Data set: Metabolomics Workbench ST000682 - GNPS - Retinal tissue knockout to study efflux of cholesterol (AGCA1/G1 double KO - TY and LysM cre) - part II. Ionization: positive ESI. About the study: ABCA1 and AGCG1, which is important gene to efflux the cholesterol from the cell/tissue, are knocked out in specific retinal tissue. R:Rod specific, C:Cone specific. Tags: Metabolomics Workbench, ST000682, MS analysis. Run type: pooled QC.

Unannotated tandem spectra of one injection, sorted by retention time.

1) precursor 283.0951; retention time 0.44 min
119.0476:8 133.1015:4 135.0827:10 136.0848:5 136.9409:59 137.0886:3 145.1067:5 149.0871:6 184.1475:4 186.9960:7 209.0639:8 218.9419:54 219.0965:4 265.1125:4 268.9966:3 269.0348:8 269.0811:33 269.1164:90 269.1452:13 269.1664:16 269.2062:3 283.0978:100

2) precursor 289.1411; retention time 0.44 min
135.0802:3 136.9374:4 137.0945:3 138.9362:2 145.0970:3 149.0959:2 181.0663:2 213.1231:2 218.9423:16 269.0812:19 269.1110:18 269.1383:3 269.1552:2 269.1819:2 269.2249:2 271.2305:2 272.2309:2 283.0515:6 283.0941:51 283.1279:42 283.1832:3 289.1416:100

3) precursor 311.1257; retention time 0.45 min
135.0819:6 136.9400:21 202.9729:8 209.1188:23 212.9702:13 218.9437:34 237.1107:12 269.1137:9 283.0842:8 283.1064:6 283.1322:11 289.0991:9 289.1415:49 294.9256:7 295.0150:61 295.0944:17 295.1289:14 300.9445:24 301.0009:6 301.0797:7 301.1421:82 311.1255:100

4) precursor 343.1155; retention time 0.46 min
176.8744:8 209.1187:8 212.0421:5 213.0556:10 261.1020:7 278.9526:5 283.1280:6 289.1394:12 289.1579:7 295.0212:13 300.9518:7 301.1422:23 302.1483:8 311.0805:6 311.1263:42 311.1708:9 327.0750:12 327.1248:85 339.1168:70 339.1550:49 339.2303:7 343.1158:100

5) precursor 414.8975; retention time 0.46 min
119.0847:11 136.9398:94 212.0434:7 218.9418:29 229.1426:6 234.9143:18 245.1170:8 261.1109:8 289.1432:10 295.1010:5 301.1328:9 301.1453:9 311.1284:18 311.1664:5 316.9208:45 317.1143:19 327.1247:32 339.1216:37 339.1508:29 339.1912:12 343.1273:100 414.8999:6

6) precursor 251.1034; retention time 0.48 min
57.0418:34 59.0525:100 67.0552:16 121.0260:49 133.0661:71 133.0940:7 135.0838:30 139.0412:15 149.0241:69 149.0579:39 151.1086:16 177.0549:42

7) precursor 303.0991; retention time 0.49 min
133.0666:12 135.0804:63 136.9402:7 147.0656:11 149.0232:19 150.0278:32 151.0290:33 157.0498:12 203.0838:7 207.0790:4 207.0931:8 251.1017:10 251.1306:4 260.2013:5 263.1374:4 268.2119:4 277.0842:100 277.1482:6 277.1846:5 281.0809:6 281.1156:30 281.1413:66

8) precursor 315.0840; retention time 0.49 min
59.0622:28 133.0626:6 135.0798:10 149.0252:9 150.0274:16 151.0313:10 157.0464:8 251.1081:6 251.1608:5 251.1857:4 263.2038:5 277.0853:59 277.1350:8 277.1862:8 281.0761:5 281.0980:9 281.1143:13 281.1388:47 281.1763:7 303.1165:100 303.1553:13 315.0834:84

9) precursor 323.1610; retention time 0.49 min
59.0627:7 138.9401:4 149.0235:3 151.0347:7 174.1270:4 207.0887:9 241.0958:6 251.1243:6 277.0833:49 277.1146:4 277.1361:4 281.0526:4 281.1094:15 281.1423:57 303.0513:5 303.1140:82 303.1889:6 315.0847:100 315.1163:12 315.1803:43 315.2146:7 323.1572:44

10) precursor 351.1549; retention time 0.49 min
59.0636:5 151.0323:6 207.0908:5 217.1052:12 240.1339:11 241.1005:6 277.0834:28 280.1979:5 281.1367:47 281.2059:6 303.0963:19 303.1186:46 303.1459:12 315.0868:100 315.1557:15 315.1769:9 323.0775:14 323.1275:48 323.1625:47 323.1931:15 323.2353:6 351.1533:16

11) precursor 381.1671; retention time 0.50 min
303.1198:4 315.0885:8 323.1315:5 323.1597:5 351.1066:11 351.1625:4 351.1891:6 356.2102:16 372.2444:100 372.3317:2 381.1646:9

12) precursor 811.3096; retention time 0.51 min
387.1797:4 425.1355:100 445.2335:12 811.3085:12

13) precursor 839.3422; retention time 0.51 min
425.1357:66 453.1669:100 839.3403:24

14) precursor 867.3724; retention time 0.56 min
451.7306:6 453.1672:100 454.0589:16 454.2537:6 454.3956:25 454.7225:22 454.8837:16 455.0644:10 867.3724:36

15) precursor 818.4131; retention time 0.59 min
119.0855:9 135.0800:2 267.1228:2 281.1384:6 387.1805:28 404.2070:18 415.2120:100 432.2383:60 453.1672:11 818.4133:26

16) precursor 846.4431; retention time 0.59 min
119.0852:14 135.0801:6 281.1382:17 295.1180:6 397.2010:6 413.8958:3 415.2111:100 416.3876:3 416.8533:3 432.2377:56 846.4429:34

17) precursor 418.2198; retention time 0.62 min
119.0858:40 120.0894:34 121.0930:4 133.0649:2 135.0805:6 136.0827:3 282.1404:3 415.2148:2 416.2154:100 418.2191:11

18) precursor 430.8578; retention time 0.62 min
119.0848:4 120.0896:3 133.0643:22 135.0802:3 297.1328:7 383.2927:3 401.2025:3 415.2114:6 416.2161:100 418.2027:3 418.2260:19 418.2741:3

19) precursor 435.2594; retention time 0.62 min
119.0854:33 120.0893:33 121.0927:11 133.0652:4 135.0804:14 136.0837:13 137.0864:6 165.0309:5 183.0431:6 229.0027:13 282.1415:4 283.1447:4 284.1490:4 297.1315:7 379.1054:2 416.2150:47 417.2200:4 418.2201:100 431.2209:2

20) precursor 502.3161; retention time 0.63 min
88.1133:49 416.2169:1 473.2660:38 475.2789:15 502.3174:100

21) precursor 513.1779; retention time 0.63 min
453.1588:3 471.1671:3 473.2626:17 475.2807:6 502.3158:100 513.1798:27

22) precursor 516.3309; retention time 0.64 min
102.1288:59 251.0582:3 277.0765:3 379.1031:2 453.1614:5 471.1698:8 473.2636:16 475.2779:5 502.3170:100 513.1780:51 513.3017:2 516.3284:59

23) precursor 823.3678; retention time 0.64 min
409.1641:8 437.1943:100 453.1649:3 471.1725:2 473.2675:3 502.3165:26 513.1797:12 516.3314:24 823.3772:31

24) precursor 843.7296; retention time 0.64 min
409.1671:7 437.1942:100 453.1656:3 502.3163:12 513.1808:6 516.3336:11 823.3705:34

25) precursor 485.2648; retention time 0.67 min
71.0616:28 149.0589:100 315.1197:17 315.2161:6 332.1478:9 485.2685:18

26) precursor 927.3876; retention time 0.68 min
337.1068:3 415.2130:3 437.1918:36 453.1655:6 471.1704:3 513.1801:100 517.3337:3 751.3113:6 867.3591:23 927.3853:48

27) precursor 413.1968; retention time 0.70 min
119.0857:10 133.0643:58 135.0799:44 147.0652:8 149.0226:7 150.0274:8 151.0290:13 151.0757:4 205.0859:2 207.0902:2 263.1291:6 279.1231:12 281.1392:100 281.2175:3 281.2561:12 413.1976:18

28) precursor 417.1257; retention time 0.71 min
117.0702:2 119.0857:100 120.0890:69 121.0922:20 133.0649:3 135.0802:13 136.0839:9 137.0866:3 281.1378:6 282.1431:3 283.1443:5 399.2076:2 413.1966:3

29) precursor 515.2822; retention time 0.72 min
101.0713:4 101.1082:7 119.0855:2 153.0735:3 287.1483:6 409.1737:7 417.2162:100 421.2200:34 473.1509:12

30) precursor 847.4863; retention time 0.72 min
119.0857:13 120.0890:5 135.0804:4 281.1387:11 282.1419:5 295.1180:3 398.2047:2 415.2114:100 416.2156:99 432.2383:44 433.2426:44

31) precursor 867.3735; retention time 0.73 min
415.2133:3 416.2174:3 451.7305:3 453.1672:100 454.2504:3 454.3948:3 454.8833:3 867.3718:43

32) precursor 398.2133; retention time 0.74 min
119.0849:23 120.0892:18 132.1011:2 133.0662:3 134.0674:3 149.0585:3 150.0588:2 151.0645:2 242.2483:18 267.1931:2 285.1998:2 286.2749:8 316.2862:2 317.1293:2 333.2350:2 334.2277:5 334.2971:100 398.2180:7

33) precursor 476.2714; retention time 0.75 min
59.0631:2 439.3225:2 453.1666:100 456.1660:41 456.2885:2 456.3512:5

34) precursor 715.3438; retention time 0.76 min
301.1417:3 437.1938:100 453.1679:45 456.1697:16 456.3501:4 476.2836:15 715.3466:7

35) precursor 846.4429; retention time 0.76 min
119.0854:13 135.0803:5 281.1385:17 295.1181:4 397.2010:5 413.8945:2 415.2110:100 432.2375:42 437.1936:2 846.4423:29

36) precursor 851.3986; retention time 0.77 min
415.2112:3 435.8075:4 437.1932:100 438.0679:3 438.2572:3 438.3986:5 438.8780:5 851.3975:55

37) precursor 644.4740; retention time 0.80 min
230.2483:100 415.2131:8 429.2257:5 443.2143:3 460.2704:5 551.2635:18

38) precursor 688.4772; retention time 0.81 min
230.2483:100 274.2736:33 415.2135:5 460.2720:3 551.2645:11 644.4442:28

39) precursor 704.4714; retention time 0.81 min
212.2400:4 230.2485:88 274.2744:100 290.2699:61 415.2109:8 427.2388:2 429.2311:3 443.2094:3 460.2510:2 460.2800:3 551.2705:15 644.4549:31 671.5069:2 688.4297:2 688.4965:17 704.4800:6

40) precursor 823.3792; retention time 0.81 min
230.2483:6 274.2754:7 290.2700:10 409.1743:19 437.1934:100 551.2669:2 644.4553:4 688.4884:2 704.5145:3 823.3810:47

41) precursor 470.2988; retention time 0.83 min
102.1284:3 133.0853:4 135.0805:2 282.1427:2 283.1457:4 284.1486:4 327.2045:5 418.2214:51 435.1607:100 435.2525:5 453.3412:11

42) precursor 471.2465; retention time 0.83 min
59.0636:10 119.0879:4 133.0853:4 177.1122:4 215.2019:2 327.1997:16 400.2132:3 418.2200:57 435.1618:100 435.2342:4 453.1720:3 453.3004:4 453.3390:29 454.3435:8 471.2452:16

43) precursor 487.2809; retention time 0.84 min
59.0631:38 88.1136:2 119.0867:5 327.2052:6 418.2183:22 435.1636:42 435.2459:3 452.3250:2 453.3459:12 454.3306:3 454.3672:2 470.1952:11 470.2270:3 470.2612:4 470.3156:8 470.3678:28 471.1437:11 471.2489:5 471.2758:7 471.3087:4 471.3686:12 487.2820:100

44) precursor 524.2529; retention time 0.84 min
331.1306:11 377.0925:5 387.1943:7 395.1007:18 433.1544:7 435.1626:2 451.1654:100 487.2815:11 507.2270:8

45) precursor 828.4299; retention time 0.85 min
119.0863:7 263.1287:8 331.1315:13 339.0394:2 377.0937:6 387.1934:9 395.1041:18 397.2029:29 414.2276:40 415.2137:7 432.2380:4 433.1555:9 451.1669:100 487.2799:3 507.2248:5 524.2623:15 828.4387:7

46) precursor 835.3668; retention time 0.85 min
263.1284:2 397.2017:9 414.2286:11 415.2133:3 420.1967:4 421.2180:100 437.1949:60 439.2293:4 451.1628:13 524.2632:2 828.4355:4

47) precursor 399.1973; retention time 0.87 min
119.0849:13 175.0148:3 212.2366:20 227.0480:4 230.2465:62 287.0671:8 304.2989:100 343.1307:29 399.1934:21

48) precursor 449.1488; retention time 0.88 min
337.0225:6 393.0845:15 438.1965:100 449.1425:16

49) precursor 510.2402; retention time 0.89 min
175.0137:3 275.0674:2 331.1302:20 339.0383:2 377.0900:9 387.1897:14 393.0856:4 395.1002:28 433.1509:15 437.1463:3 438.1967:10 449.1523:4 451.1630:87 455.1677:46 455.2532:47 493.2101:100 510.2376:22

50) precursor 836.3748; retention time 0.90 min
175.0132:3 275.0693:2 321.0293:3 331.1290:22 339.0396:3 377.0903:11 387.1934:14 395.1000:32 405.1591:6 415.2109:7 421.2012:44 422.2098:43 432.2402:3 433.1538:18 437.1904:33 438.1944:41 451.1634:97 455.1698:13 455.2533:15 493.2098:100 510.2358:16 651.5329:19

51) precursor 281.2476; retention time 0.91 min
122.0336:2 131.0703:2 133.0639:100 135.0811:14 147.0658:2 149.0225:15 150.0258:19 151.0282:27 163.1460:2 206.0903:2 207.0878:3 251.1242:4 263.1321:6

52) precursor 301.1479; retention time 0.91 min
133.0645:100 135.0812:14 147.0665:4 149.0223:39 150.0272:49 151.0276:63 198.9826:5 207.0894:12 245.2283:3 251.1252:10 251.1756:5 251.1917:10 253.2504:6 263.1329:11 263.2008:5 263.2271:5 263.2401:6 281.1394:69 281.2027:4 281.2155:9 281.2488:6 299.2609:14

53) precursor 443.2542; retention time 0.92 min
59.0627:46 119.0858:8 133.0648:100 147.1173:4 163.0739:11 171.1179:3 235.1337:6 251.1284:94 339.1995:3 343.1534:7 367.1874:3 385.2049:25 402.2172:8 443.2556:34

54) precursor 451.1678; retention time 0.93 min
119.0867:16 120.0883:8 133.0651:4 135.0795:6 165.0302:9 175.0156:11 251.1292:44 321.0291:5 331.1325:23 337.0241:5 338.0311:4 377.0904:15 385.2002:20 387.1950:10 393.0864:5 394.0908:14 395.1003:39 402.2275:7 433.1759:81 434.1850:17 443.2573:47 451.1647:100

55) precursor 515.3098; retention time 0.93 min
59.0629:27 119.0858:1 133.1005:1 161.1320:6 251.1264:2 331.1284:3 377.0920:2 385.1982:1 387.1908:2 394.0948:1 395.1022:4 409.1705:1 433.1755:7 434.1776:2 443.2509:4 450.1573:2 451.1661:12 451.2133:3 457.1700:2 457.2527:38 473.1406:1 515.3118:100

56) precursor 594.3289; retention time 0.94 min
88.1133:5 395.1071:3 433.1721:4 451.1624:7 451.2064:2 457.2540:25 473.1495:3 515.1956:5 515.3129:100 594.3312:34

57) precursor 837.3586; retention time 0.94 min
423.1586:10 433.1770:3 439.2041:3 451.1670:8 451.2014:2 453.1670:14 457.2511:19 495.2237:4 498.3788:2 515.1979:4 515.3088:100 515.3989:4 538.2761:5 594.3301:52

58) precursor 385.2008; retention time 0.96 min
133.0653:100 235.1335:2 251.1294:31 299.2573:3 321.2429:11 366.1397:36 366.2624:5 385.2025:4

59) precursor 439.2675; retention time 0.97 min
111.0448:3 117.0717:3 119.0859:100 133.0654:76 233.1137:2 235.1342:7 251.1275:66 261.1132:37 263.1238:3 305.1736:5 319.1585:2 321.2408:11 366.1418:37 366.2697:4 367.1867:3 368.2815:3 385.1937:12 385.2819:6 385.3091:5 385.3485:4

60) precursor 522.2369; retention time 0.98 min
260.9930:4 337.0255:8 393.0875:34 449.1506:100 466.1750:2 478.3224:34 491.2328:10 505.2269:9 522.2404:20

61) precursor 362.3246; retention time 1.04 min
163.0756:3 164.0775:3 165.0799:3 256.2623:6 300.2896:11 318.3013:21 335.1252:100 362.3256:46

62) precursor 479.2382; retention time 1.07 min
133.0643:9 157.1000:3 159.1166:8 169.0992:3 187.1118:21 233.1160:15 300.1674:3 335.1237:4 337.1810:9 351.2573:3 362.3257:7 365.1365:9 365.3064:4 371.1982:15 383.1852:9 400.2500:41 400.3166:3 400.3775:8 419.1851:28 435.2585:9 450.2837:3 479.2394:100

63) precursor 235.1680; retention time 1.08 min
57.0714:12 123.0470:8 129.0699:4 133.0639:2 133.0715:4 149.0225:100 177.0499:11 179.0970:3 179.1206:5 217.1959:5 223.1367:14 223.2057:7 235.1676:62
